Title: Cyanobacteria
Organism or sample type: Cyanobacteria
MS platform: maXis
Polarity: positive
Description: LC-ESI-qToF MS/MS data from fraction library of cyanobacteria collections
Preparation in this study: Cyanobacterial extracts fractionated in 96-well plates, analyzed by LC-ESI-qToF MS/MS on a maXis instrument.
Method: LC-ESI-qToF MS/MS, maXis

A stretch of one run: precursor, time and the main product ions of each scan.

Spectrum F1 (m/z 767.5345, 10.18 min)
185.051 10%
226.951 18%
235.203 15%
331.963 9%
362.943 13%
400.880 9%
430.913 10%
450.952 9%
497.303 12%
497.356 11%
498.327 11%
511.215 10%
511.289 29%
634.888 11%
746.431 9%
764.519 13%
765.504 22%
767.527 100%

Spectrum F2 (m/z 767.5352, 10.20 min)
158.962 26%
159.968 11%
187.063 10%
204.090 10%
226.952 49%
243.082 15%
313.276 13%
337.090 12%
362.923 21%
427.105 10%
431.910 11%
497.304 15%
511.289 30%
652.706 11%
764.862 11%
765.505 14%
765.547 20%
767.525 100%

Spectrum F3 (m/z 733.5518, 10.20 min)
158.964 10%
184.889 9%
226.953 12%
238.905 8%
279.127 9%
307.264 10%
362.923 12%
413.267 8%
419.220 9%
430.919 13%
592.821 9%
605.340 8%
617.875 7%
628.857 7%
637.018 7%
664.437 8%
731.493 7%
733.542 100%

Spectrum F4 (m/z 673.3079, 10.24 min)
200.954 4%
226.959 5%
259.129 4%
263.149 4%
389.230 4%
430.922 5%
435.291 4%
509.188 8%
527.202 16%
528.213 4%
542.229 8%
543.230 6%
599.262 5%
613.278 4%
642.279 12%
643.288 5%
644.282 5%
673.299 100%

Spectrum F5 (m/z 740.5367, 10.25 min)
203.099 6%
226.954 12%
237.139 7%
247.207 7%
285.225 7%
308.885 7%
338.961 6%
362.924 6%
392.816 7%
482.283 7%
495.395 7%
564.496 35%
565.502 15%
623.478 7%
645.439 8%
673.344 6%
708.959 8%
740.528 100%

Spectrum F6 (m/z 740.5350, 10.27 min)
163.001 5%
185.130 5%
207.086 4%
226.952 6%
247.089 5%
334.317 4%
430.920 5%
461.237 5%
495.409 5%
527.849 4%
563.458 4%
564.496 24%
565.500 15%
566.505 5%
569.395 4%
609.514 5%
647.783 5%
740.527 100%

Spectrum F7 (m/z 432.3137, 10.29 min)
98.057 16%
126.054 10%
158.964 15%
176.066 12%
183.994 7%
194.079 7%
226.951 100%
227.951 15%
228.972 6%
252.878 6%
290.315 6%
311.295 7%
318.866 10%
320.865 10%
379.348 6%
388.257 6%
397.344 11%
428.726 7%

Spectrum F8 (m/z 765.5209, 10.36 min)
145.085 8%
201.084 11%
226.953 27%
288.272 10%
288.934 9%
313.274 8%
351.221 8%
424.898 12%
430.923 17%
497.306 17%
498.900 11%
509.268 24%
522.597 11%
566.906 8%
584.496 9%
604.845 8%
763.500 16%
765.515 100%

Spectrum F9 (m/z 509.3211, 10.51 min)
158.967 5%
182.889 5%
184.905 4%
200.952 5%
215.090 5%
226.950 6%
242.301 6%
256.264 12%
257.268 5%
381.189 4%
387.126 5%
452.805 5%
499.356 5%
506.533 5%
506.572 5%
507.326 8%
507.808 9%
509.319 100%

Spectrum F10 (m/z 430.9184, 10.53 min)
158.965 14%
165.096 6%
175.025 7%
179.002 6%
184.892 7%
226.952 100%
227.954 8%
246.851 6%
250.898 6%
252.874 6%
312.289 6%
327.226 7%
361.228 6%
362.924 6%
370.271 8%
370.784 6%
428.480 8%
429.371 10%

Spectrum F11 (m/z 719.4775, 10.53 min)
107.961 10%
180.141 9%
226.952 27%
294.936 10%
312.298 11%
320.861 14%
378.376 10%
430.910 12%
448.942 10%
476.292 10%
491.263 24%
492.259 13%
493.258 10%
494.285 10%
583.775 11%
619.381 10%
671.216 10%
719.470 100%

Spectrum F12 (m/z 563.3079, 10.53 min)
142.959 9%
158.965 11%
226.951 11%
227.962 9%
257.124 9%
284.912 10%
362.922 29%
430.916 17%
434.209 9%
435.249 10%
436.242 9%
461.236 18%
516.267 9%
535.274 14%
536.314 13%
561.277 19%
561.391 12%
563.302 100%

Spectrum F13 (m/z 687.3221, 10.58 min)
226.952 7%
485.233 5%
501.184 5%
509.195 7%
510.197 11%
527.206 16%
527.391 4%
528.209 10%
529.218 5%
541.215 4%
542.231 11%
543.228 15%
559.266 4%
599.264 5%
642.282 15%
643.288 23%
644.290 15%
687.317 100%

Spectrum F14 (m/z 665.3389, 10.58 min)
158.961 17%
226.950 33%
345.248 9%
362.928 11%
430.911 25%
473.235 17%
493.260 9%
501.237 15%
503.238 14%
505.231 11%
549.276 20%
559.267 46%
560.271 41%
577.283 8%
587.273 21%
619.292 27%
663.445 10%
665.330 100%

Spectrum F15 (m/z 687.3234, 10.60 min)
226.950 2%
509.192 3%
510.197 1%
511.206 2%
527.204 12%
528.208 3%
541.221 3%
542.226 8%
543.225 4%
599.258 4%
600.265 2%
610.247 2%
611.255 2%
641.272 4%
642.279 12%
643.286 12%
644.288 3%
687.314 100%

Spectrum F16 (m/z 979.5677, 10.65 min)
226.950 58%
362.919 18%
441.309 10%
442.293 17%
456.836 10%
489.817 13%
556.875 10%
591.401 10%
616.471 11%
711.357 10%
844.340 11%
894.997 12%
906.951 11%
911.566 100%
912.572 82%
913.581 29%
913.713 11%
933.569 11%

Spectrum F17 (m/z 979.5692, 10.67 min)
158.960 12%
226.951 24%
242.928 13%
289.140 9%
294.946 8%
333.832 8%
334.160 8%
336.928 8%
352.811 10%
362.926 10%
387.136 8%
441.295 15%
657.341 16%
658.340 13%
702.869 12%
911.567 100%
912.572 46%
913.579 26%

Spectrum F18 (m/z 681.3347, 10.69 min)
226.950 13%
415.743 6%
479.239 8%
503.240 16%
504.242 11%
549.284 12%
550.293 11%
575.271 7%
593.275 39%
594.283 9%
595.291 8%
658.734 6%
677.493 8%
678.501 12%
678.591 7%
679.511 8%
679.599 8%
681.328 100%

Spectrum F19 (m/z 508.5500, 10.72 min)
142.938 4%
143.066 4%
235.133 4%
256.261 6%
264.138 4%
340.150 5%
340.361 5%
352.860 4%
356.274 4%
371.162 6%
372.161 4%
405.780 4%
441.296 15%
469.365 6%
470.571 4%
493.373 4%
505.770 5%
508.546 100%

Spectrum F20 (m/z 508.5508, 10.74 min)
116.048 6%
196.067 5%
226.943 7%
256.264 10%
256.305 6%
257.267 5%
270.313 6%
306.893 8%
378.856 5%
438.232 5%
438.820 5%
441.292 19%
463.064 5%
469.362 5%
505.518 8%
506.397 6%
506.787 6%
508.544 100%

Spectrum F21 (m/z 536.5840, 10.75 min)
100.073 38%
129.986 41%
172.859 37%
270.313 37%
284.298 100%
304.792 39%
332.823 37%
352.359 36%
363.800 51%
377.239 38%
431.935 41%
504.308 47%
504.804 51%
520.573 52%
533.327 50%
533.410 38%
534.328 41%
534.594 51%

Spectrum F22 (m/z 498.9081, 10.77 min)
158.963 15%
184.887 13%
226.952 100%
294.945 7%
314.038 7%
320.859 10%
357.083 7%
362.925 22%
386.844 7%
388.852 9%
430.909 7%
436.804 9%
455.324 7%
496.524 14%
496.563 12%
496.834 12%
497.232 9%
497.321 8%

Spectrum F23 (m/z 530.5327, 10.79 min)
131.923 11%
226.951 31%
257.987 10%
258.083 7%
296.874 8%
309.340 8%
351.322 7%
352.363 8%
393.293 9%
398.368 17%
399.363 8%
414.784 10%
495.334 8%
527.262 12%
527.515 8%
527.833 8%
528.543 8%
530.527 100%

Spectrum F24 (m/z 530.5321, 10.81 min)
125.136 4%
226.953 25%
233.168 5%
283.157 4%
300.888 4%
321.137 4%
352.897 5%
398.357 4%
399.366 4%
414.772 4%
430.915 5%
456.840 5%
495.333 9%
497.781 4%
508.342 4%
528.288 7%
528.554 13%
530.525 100%

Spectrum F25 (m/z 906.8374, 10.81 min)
112.116 12%
226.948 100%
231.049 10%
294.939 12%
362.929 36%
401.800 9%
430.914 20%
432.877 10%
566.897 35%
582.845 9%
634.874 27%
657.354 10%
702.854 28%
741.857 9%
770.843 20%
838.827 10%
903.559 10%
904.544 10%

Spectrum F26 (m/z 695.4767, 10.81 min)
144.094 10%
158.968 10%
216.923 13%
217.078 11%
226.956 20%
243.942 15%
253.885 12%
272.191 12%
352.905 10%
357.145 10%
375.184 10%
386.212 11%
430.909 13%
467.268 12%
488.784 12%
659.678 10%
691.446 11%
695.471 100%

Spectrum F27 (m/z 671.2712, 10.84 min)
226.951 22%
503.240 11%
507.200 15%
509.174 15%
533.171 12%
539.194 12%
549.293 12%
585.242 14%
593.232 36%
594.226 15%
595.241 17%
621.222 21%
623.224 15%
625.242 14%
640.439 14%
668.392 11%
669.462 22%
671.263 100%

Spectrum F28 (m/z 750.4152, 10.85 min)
135.006 10%
141.024 13%
176.146 11%
202.124 10%
226.954 17%
352.805 11%
413.907 10%
446.870 10%
465.213 10%
521.304 9%
631.415 10%
665.418 11%
709.380 100%
710.384 78%
711.378 70%
712.378 26%
747.482 14%
748.518 12%

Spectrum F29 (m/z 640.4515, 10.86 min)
136.116 3%
158.964 5%
218.928 3%
226.951 8%
276.272 3%
301.177 4%
340.356 3%
372.233 8%
372.270 3%
390.245 17%
390.292 3%
413.337 3%
489.840 3%
531.528 3%
575.229 3%
604.382 3%
637.970 8%
640.446 100%

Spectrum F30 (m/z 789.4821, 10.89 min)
159.968 6%
198.976 6%
226.951 20%
299.193 5%
307.900 5%
364.291 6%
469.270 5%
471.250 5%
495.286 24%
496.291 9%
507.814 5%
637.230 6%
651.426 6%
721.486 100%
722.488 53%
722.624 11%
723.489 16%
724.508 7%
